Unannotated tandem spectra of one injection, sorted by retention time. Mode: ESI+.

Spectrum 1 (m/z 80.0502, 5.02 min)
     Mass         I
===================
  50.9788       4.3
  53.0030      57.3
  53.9982      10.1
  80.0502     100.0

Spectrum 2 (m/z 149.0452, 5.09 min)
     Mass         I
===================
  65.0393      27.5
  73.0476      27.1
  75.0268      27.1
  76.8710      10.5
  77.9251      10.2
  91.0580      85.9
  93.0377      62.8
 105.0345      13.8
 115.9703      30.1
 121.0292     100.0
 121.0391      18.6
 132.1723      15.8
 138.9863      15.5
 149.0452      66.0

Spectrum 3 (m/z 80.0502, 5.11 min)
     Mass         I
===================
  53.0030      58.6
  53.9983      11.9
  80.0502     100.0

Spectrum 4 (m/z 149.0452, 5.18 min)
     Mass         I
===================
  65.0394      32.6
  69.0451      18.2
  73.0475      30.1
  75.0268      32.1
  91.0580      84.4
  93.0368      31.9
 105.0341      23.6
 115.9703      31.2
 121.0288     100.0
 121.0383      17.9
 149.0452      55.5

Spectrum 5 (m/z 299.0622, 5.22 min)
     Mass         I
===================
  91.0582       8.3
 219.9457      25.2
 278.8322       6.0
 283.0300      14.8
 285.0276       8.3
 299.0622     100.0

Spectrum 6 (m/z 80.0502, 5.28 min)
     Mass         I
===================
  53.0030      55.3
  53.9982      12.6
  61.9919       5.0
  80.0501     100.0

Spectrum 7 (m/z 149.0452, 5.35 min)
     Mass         I
===================
  65.0394      21.2
  69.0456      13.9
  73.0475      24.9
  75.0269      29.1
  79.9495      11.5
  91.0580     100.0
  93.0377      25.6
 105.0340      21.6
 115.9707      26.3
 121.0291      92.9
 121.0391      18.5
 131.0496      13.3
 138.9860      12.8
 149.0451      57.7

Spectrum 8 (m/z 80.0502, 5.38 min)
     Mass         I
===================
  51.9372       3.9
  53.0030      66.0
  53.9981      10.8
  80.0502     100.0

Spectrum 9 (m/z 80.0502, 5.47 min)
     Mass         I
===================
  53.0030      74.3
  53.9982      11.4
  56.3353       4.4
  74.5253       4.3
  80.0502     100.0

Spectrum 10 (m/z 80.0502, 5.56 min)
     Mass         I
===================
  53.0030      75.4
  53.9982      11.6
  56.5141       4.3
  69.2420       4.7
  80.0502     100.0

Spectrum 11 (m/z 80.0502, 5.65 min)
     Mass         I
===================
  53.0030      72.9
  53.2094       4.0
  53.9983      12.1
  61.1458       4.1
  71.3352       4.9
  80.0502     100.0

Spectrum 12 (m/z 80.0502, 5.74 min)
     Mass         I
===================
  53.0030      77.2
  53.9982      16.7
  72.1036       4.6
  80.0501     100.0

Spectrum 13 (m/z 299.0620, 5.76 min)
     Mass         I
===================
 120.1561       6.8
 185.9833       6.9
 283.0302      19.4
 299.0620     100.0

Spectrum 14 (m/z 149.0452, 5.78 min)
     Mass         I
===================
  65.0393      28.5
  69.0455      21.5
  72.0534      12.1
  73.0474      49.8
  75.0267      30.0
  91.0581      92.4
  93.0369      44.5
 101.9482      10.8
 115.9701      24.4
 121.0290     100.0
 121.0388      20.5
 149.0450      60.9

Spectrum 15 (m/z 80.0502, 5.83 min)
     Mass         I
===================
  52.2545       4.3
  53.0030      80.8
  53.9982      12.6
  56.5160       4.6
  76.8574       4.5
  80.0502     100.0

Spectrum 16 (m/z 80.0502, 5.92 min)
     Mass         I
===================
  52.1722       4.0
  53.0030      74.4
  53.9982      12.9
  62.3352       5.7
  80.0502     100.0

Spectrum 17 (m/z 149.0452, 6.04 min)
     Mass         I
===================
  65.0393      26.9
  73.0474      32.4
  83.0370       9.2
  91.0580      87.9
  93.0368      35.6
 105.0340      17.0
 115.9706      27.9
 116.9659      11.8
 121.0288     100.0
 121.0390      20.1
 138.9866      10.2
 149.0450      52.0

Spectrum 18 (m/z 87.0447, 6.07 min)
     Mass         I
===================
  53.0030       3.9
  55.0550       5.4
  59.0499      11.5
  67.0549       2.7
  69.0707      57.9
  72.9378       4.6
  85.0077       3.2
  87.0447     100.0

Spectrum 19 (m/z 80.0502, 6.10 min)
     Mass         I
===================
  53.0030      69.9
  53.9983      10.2
  80.0501     100.0

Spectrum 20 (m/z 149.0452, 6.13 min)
     Mass         I
===================
  65.0394      23.6
  72.0138       8.5
  73.0476      30.6
  75.0269      20.3
  91.0581      91.0
  93.0371      35.2
  93.0706      16.0
 105.0342      15.0
 115.9706      11.4
 118.9229       8.8
 121.0290     100.0
 121.0398      26.2
 149.0456      53.8

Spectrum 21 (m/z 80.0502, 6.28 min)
     Mass         I
===================
  53.0030      77.0
  53.6530       3.8
  53.9983      13.1
  62.5532       3.6
  78.1984       4.1
  80.0502     100.0

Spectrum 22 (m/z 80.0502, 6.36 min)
     Mass         I
===================
  53.0030      63.5
  53.9982      14.1
  59.9310       3.7
  80.0501     100.0

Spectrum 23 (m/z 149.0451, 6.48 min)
     Mass         I
===================
  65.0391      19.6
  73.0475      29.5
  75.0269      19.7
  86.0191      10.1
  91.0579     100.0
  93.0370      36.1
 105.0340      15.7
 115.9704      18.4
 121.0286      93.4
 121.0390      21.9
 149.0437      47.8

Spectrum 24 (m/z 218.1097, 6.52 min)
     Mass         I
===================
 203.0858      39.2
 218.1092     100.0

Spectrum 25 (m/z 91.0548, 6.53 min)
     Mass         I
===================
  57.9356      11.9
  59.9310       3.9
  65.0393      17.0
  72.9377       3.5
  73.0473       2.1
  84.9460       2.7
  86.0013       2.1
  88.0049      28.0
  89.0026      15.2
  91.0548     100.0

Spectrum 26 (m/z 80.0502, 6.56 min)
     Mass         I
===================
  53.0030      66.1
  53.9981      15.4
  58.9166       4.9
  72.0313       3.9
  73.8889       4.6
  80.0502     100.0

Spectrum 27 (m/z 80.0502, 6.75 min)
     Mass         I
===================
  53.0030      67.4
  53.3232       3.4
  53.9981      10.9
  64.5901       3.8
  66.8260       3.8
  80.0501     100.0

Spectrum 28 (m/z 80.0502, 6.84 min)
     Mass         I
===================
  53.0030      67.7
  53.9982      11.4
  73.2863       4.0
  80.0501     100.0

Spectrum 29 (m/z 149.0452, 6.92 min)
     Mass         I
===================
  59.9121      11.5
  65.0393      23.0
  73.0474      40.4
  75.0269      23.3
  91.0580      96.4
  93.0371      44.2
 105.0341      18.0
 111.0454      13.3
 115.9702      27.1
 118.9997      11.5
 121.0287     100.0
 121.0393      25.6
 138.9870      12.6
 149.0452      54.8

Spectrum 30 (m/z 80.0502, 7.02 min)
     Mass         I
===================
  53.0030      69.1
  53.9983      10.1
  80.0502     100.0

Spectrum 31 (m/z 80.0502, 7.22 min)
     Mass         I
===================
  53.0030      77.6
  53.9980      10.9
  65.0426       3.7
  80.0502     100.0

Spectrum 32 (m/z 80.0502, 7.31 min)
     Mass         I
===================
  53.0030      71.2
  53.9981      12.4
  71.4463       4.0
  80.0502     100.0

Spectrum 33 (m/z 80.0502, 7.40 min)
     Mass         I
===================
  53.0030      83.6
  53.9982      11.8
  54.0011       3.4
  80.0502     100.0

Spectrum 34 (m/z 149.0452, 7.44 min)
     Mass         I
===================
  65.0393      30.4
  69.0454      24.4
  73.0475      30.5
  75.0267      15.1
  91.0581      96.4
  93.0374      32.2
 105.0340      30.3
 115.9701      16.3
 121.0289     100.0
 121.0382      20.7
 149.0437      65.4

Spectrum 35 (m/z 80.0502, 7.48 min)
     Mass         I
===================
  53.0030      66.1
  53.9981      13.9
  65.9745       3.1
  80.0502     100.0

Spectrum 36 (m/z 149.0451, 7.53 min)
     Mass         I
===================
  55.0474      11.4
  65.0393      26.0
  69.0455      19.6
  73.0474      30.1
  75.0269      22.0
  91.0580      96.6
  93.0372      19.9
 102.8928      10.6
 105.0343      11.5
 115.9701      10.8
 121.0287     100.0
 121.0389      22.2
 133.0172      12.0
 149.0451      65.3

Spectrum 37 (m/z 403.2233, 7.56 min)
     Mass         I
===================
  74.0969      17.0
 120.0849       5.7
 162.0198       6.6
 219.1889      37.6
 267.0724       5.8
 284.0923     100.0
 302.1007      51.6

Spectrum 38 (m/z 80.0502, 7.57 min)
     Mass         I
===================
  53.0030      73.5
  53.9982      18.5
  64.9265       3.8
  80.0501     100.0

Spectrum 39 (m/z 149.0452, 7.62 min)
     Mass         I
===================
  65.0394      25.3
  69.0457       9.3
  73.0475      39.3
  75.0270      20.1
  81.0456      13.8
  91.0581      92.7
  93.0372      42.1
 105.0340      14.5
 115.9708      12.2
 121.0287     100.0
 121.0385      24.7
 121.1022      14.8
 149.0443      50.3

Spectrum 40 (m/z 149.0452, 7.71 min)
     Mass         I
===================
  65.0394      17.4
  69.0454      15.7
  73.0474      29.6
  75.0270      18.4
  91.0580      73.9
  93.0373      45.4
 105.0338      20.4
 115.9703      15.0
 121.0290     100.0
 121.0391      16.1
 128.8297      10.3
 133.0143      10.4
 149.0443      48.0

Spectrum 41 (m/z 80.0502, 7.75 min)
     Mass         I
===================
  53.0030      72.2
  53.9982      10.3
  55.0188       4.2
  80.0502     100.0

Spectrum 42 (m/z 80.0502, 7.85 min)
     Mass         I
===================
  51.1286       3.6
  53.0030      78.5
  53.9981      10.2
  62.2395       4.2
  80.0501     100.0

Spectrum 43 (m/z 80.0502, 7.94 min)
     Mass         I
===================
  53.0030      72.9
  53.9982      11.1
  72.0175       3.8
  80.0502     100.0

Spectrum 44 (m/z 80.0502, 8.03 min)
     Mass         I
===================
  53.0030      67.8
  53.9983      14.7
  58.0922       3.2
  80.0502     100.0

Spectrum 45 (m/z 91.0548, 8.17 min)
     Mass         I
===================
  56.9655       8.0
  57.9355      27.9
  59.9311      16.0
  65.0394      15.5
  66.9269       4.0
  87.0543       4.0
  88.0048      74.7
  89.0024      49.1
  91.0546     100.0

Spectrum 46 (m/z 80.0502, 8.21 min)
     Mass         I
===================
  53.0030      73.7
  53.9983      12.7
  76.0044       3.4
  80.0501     100.0

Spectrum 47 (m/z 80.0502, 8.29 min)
     Mass         I
===================
  53.0030      71.5
  53.9984      16.2
  78.0636       3.7
  80.0502     100.0

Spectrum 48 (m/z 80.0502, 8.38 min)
     Mass         I
===================
  53.0029      66.1
  53.7814       2.9
  53.9981      11.6
  60.1521       3.1
  60.4338       3.3
  80.0502     100.0

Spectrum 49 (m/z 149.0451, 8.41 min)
     Mass         I
===================
  65.0395      24.5
  67.0182       8.6
  69.0456      18.5
  73.0476      25.6
  75.0271      25.7
  91.0580      84.6
  93.0370      35.7
 105.0338      14.9
 115.9701      13.7
 121.0289     100.0
 121.0390      16.3
 149.0453      55.4

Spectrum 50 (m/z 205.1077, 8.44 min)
     Mass         I
===================
 149.0235      10.4
 153.0033       8.0
 155.0193      24.4
 171.0142     100.0
 197.0665      23.0

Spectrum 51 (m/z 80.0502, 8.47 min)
     Mass         I
===================
  53.0030      87.8
  53.9982      12.3
  80.0501     100.0

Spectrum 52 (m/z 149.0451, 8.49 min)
     Mass         I
===================
  65.0394      28.5
  69.0453      20.6
  73.0475      34.1
  75.0269      15.3
  91.0580     100.0
  93.0370      29.7
 105.0342      16.9
 115.9707      13.4
 121.0288      88.5
 121.0391      18.8
 149.0438      55.2

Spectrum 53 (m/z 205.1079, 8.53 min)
     Mass         I
===================
 149.0233       6.7
 153.0036       8.2
 155.0194      23.2
 171.0141     100.0
 197.0667      20.3

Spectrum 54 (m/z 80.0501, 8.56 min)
     Mass         I
===================
  53.0030      69.6
  53.9982      13.5
  80.0501     100.0

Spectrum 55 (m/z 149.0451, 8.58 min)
     Mass         I
===================
  65.0393      23.6
  69.0455      14.3
  73.0475      42.9
  75.0271      23.7
  91.0579      86.5
  93.0370      33.4
 105.0342      10.8
 111.0437      11.8
 112.1052      10.6
 115.9706      11.0
 121.0289     100.0
 121.0395      19.8
 149.0452      46.1

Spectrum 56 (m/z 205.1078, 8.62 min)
     Mass         I
===================
 149.0241       9.2
 153.0040       6.6
 155.0192      24.7
 171.0141     100.0
 197.0664      19.9

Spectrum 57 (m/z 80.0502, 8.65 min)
     Mass         I
===================
  50.6450       3.0
  53.0030      69.8
  53.9981      11.4
  62.3525       3.3
  78.1941       3.8
  80.0501     100.0

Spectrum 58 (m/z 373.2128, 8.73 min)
     Mass         I
===================
  73.0475       4.1
  74.0969      17.6
  91.0578      14.0
  94.8882       4.0
  97.0650       4.1
 268.0970     100.0
 286.1072      30.6
 287.0075       7.6
 346.7104       4.0

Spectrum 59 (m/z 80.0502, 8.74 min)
     Mass         I
===================
  53.0030      84.7
  53.9983      19.0
  71.0885       3.9
  78.0091       4.2
  80.0501     100.0

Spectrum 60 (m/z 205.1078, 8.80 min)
     Mass         I
===================
 149.0233       8.9
 153.0038       7.8
 155.0193      24.6
 171.0143     100.0
 194.0295       4.9
 197.0667      19.0

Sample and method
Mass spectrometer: Q Exactive HF
Study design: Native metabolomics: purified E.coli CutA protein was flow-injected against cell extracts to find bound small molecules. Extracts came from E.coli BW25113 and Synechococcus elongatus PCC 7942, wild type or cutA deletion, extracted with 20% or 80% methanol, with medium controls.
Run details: run type: pooled QC
Title: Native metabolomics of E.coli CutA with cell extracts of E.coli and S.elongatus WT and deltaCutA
